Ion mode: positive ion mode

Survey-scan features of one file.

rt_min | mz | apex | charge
18.53 | 102.969 | 5.1e0 | -
18.55 | 156.974 | 1.6e1 | -
18.55 | 380.863 | 1.2e1 | -
18.57 | 125.967 | 1.6e1 | -
18.57 | 163.948 | 1.4e1 | -
18.57 | 308.893 | 1.1e1 | -
18.57 | 108.970 | 8.1e0 | -
18.57 | 100.961 | 8.0e0 | -
18.58 | 304.862 | 2.5e1 | -
18.58 | 914.476 | 5.1e0 | -
18.58 | 593.701 | 4.1e0 | -
18.60 | 302.869 | 1.6e1 | -
18.60 | 469.733 | 8.1e0 | -
18.60 | 399.765 | 8.1e0 | -
18.62 | 161.977 | 2.1e1 | -
18.62 | 130.973 | 2.1e1 | -
18.62 | 425.746 | 7.1e0 | -
18.64 | 182.966 | 2.3e1 | -
18.64 | 110.977 | 1.0e1 | -
18.64 | 223.996 | 9.1e0 | -
18.64 | 116.953 | 7.1e0 | -
18.65 | 103.968 | 1.0e1 | -
18.65 | 108.964 | 9.1e0 | -
18.65 | 547.657 | 7.1e0 | -
18.65 | 196.001 | 4.1e0 | -
18.67 | 154.974 | 3.0e1 | -
18.67 | 156.969 | 1.4e1 | -
18.67 | 221.093 | 9.1e0 | -
18.67 | 282.063 | 4.1e0 | -
18.69 | 135.953 | 7.7e0 | -
18.69 | 427.751 | 5.1e0 | -
18.70 | 444.772 | 1.2e1 | -
18.70 | 402.756 | 1.0e1 | -
18.72 | 147.958 | 1.9e1 | -
18.74 | 306.900 | 1.5e1 | -
18.75 | 393.893 | 5.1e0 | -
18.77 | 146.963 | 1.8e1 | -
18.79 | 339.830 | 9.3e0 | -
18.79 | 149.950 | 8.1e0 | -
18.81 | 142.997 | 2.7e1 | -
18.81 | 140.961 | 1.8e1 | -
18.81 | 432.755 | 9.1e0 | -
18.81 | 329.869 | 5.7e0 | -
18.81 | 414.788 | 4.3e0 | -
18.82 | 293.889 | 1.5e1 | -
18.82 | 252.867 | 8.1e0 | -
18.82 | 100.957 | 7.5e0 | -
18.84 | 130.969 | 1.3e1 | -
18.84 | 221.088 | 8.1e0 | -
18.84 | 514.718 | 4.1e0 | -
18.84 | 153.133 | 3.0e0 | -
18.86 | 297.096 | 1.9e1 | -
18.86 | 185.994 | 1.2e1 | -
18.87 | 125.970 | 2.2e1 | -
18.87 | 108.965 | 1.3e1 | -
18.87 | 450.789 | 7.1e0 | -
18.87 | 378.856 | 5.8e0 | -
18.89 | 113.942 | 1.0e1 | -
18.89 | 118.936 | 4.1e0 | -
18.91 | 435.772 | 6.1e0 | -
18.92 | 300.867 | 1.2e1 | -
18.92 | 289.840 | 1.1e1 | -
18.92 | 402.759 | 8.1e0 | -
18.94 | 135.947 | 9.1e0 | -
18.96 | 291.834 | 1.4e1 | -
18.96 | 163.943 | 1.2e1 | -
18.96 | 124.959 | 9.1e0 | -
18.96 | 453.779 | 7.1e0 | -
18.96 | 128.031 | 4.1e0 | -
18.98 | 113.968 | 1.7e1 | -
18.98 | 443.755 | 6.1e0 | -
19.03 | 140.960 | 1.9e1 | -
19.03 | 265.870 | 1.6e1 | -
19.03 | 109.975 | 7.1e0 | -
19.03 | 126.969 | 7.1e0 | -
19.03 | 495.754 | 6.1e0 | -
19.04 | 250.868 | 1.1e1 | -
19.04 | 272.885 | 9.1e0 | -
19.04 | 130.970 | 8.2e0 | -
19.08 | 116.955 | 1.4e1 | -
19.09 | 146.074 | 1.2e1 | -
19.09 | 138.975 | 1.1e1 | -
19.09 | 113.946 | 1.1e1 | -
19.09 | 429.760 | 8.1e0 | -
19.11 | 195.923 | 1.3e1 | -
19.11 | 142.966 | 1.1e1 | -
19.11 | 332.859 | 7.1e0 | -
19.13 | 114.962 | 3.1e1 | -
19.15 | 297.092 | 2.7e1 | -
19.15 | 161.973 | 1.7e1 | -
19.15 | 113.968 | 1.3e1 | -
19.18 | 163.946 | 1.8e1 | -
19.18 | 117.985 | 9.4e0 | -
19.18 | 188.986 | 8.7e0 | -
19.18 | 302.858 | 8.1e0 | -
19.18 | 128.034 | 7.1e0 | -
19.18 | 490.765 | 7.1e0 | -
19.20 | 405.754 | 1.1e1 | -
19.21 | 182.968 | 3.0e1 | -
19.23 | 110.980 | 8.1e0 | -
19.25 | 140.956 | 1.4e1 | -
19.28 | 156.971 | 8.1e0 | -
19.28 | 138.985 | 6.1e0 | -
19.30 | 221.091 | 1.2e1 | -
19.35 | 116.957 | 1.7e1 | -
19.35 | 125.974 | 1.6e1 | -
19.37 | 103.968 | 1.1e1 | -
19.37 | 126.974 | 9.1e0 | -
19.37 | 146.069 | 7.1e0 | -
19.42 | 261.841 | 7.1e0 | -
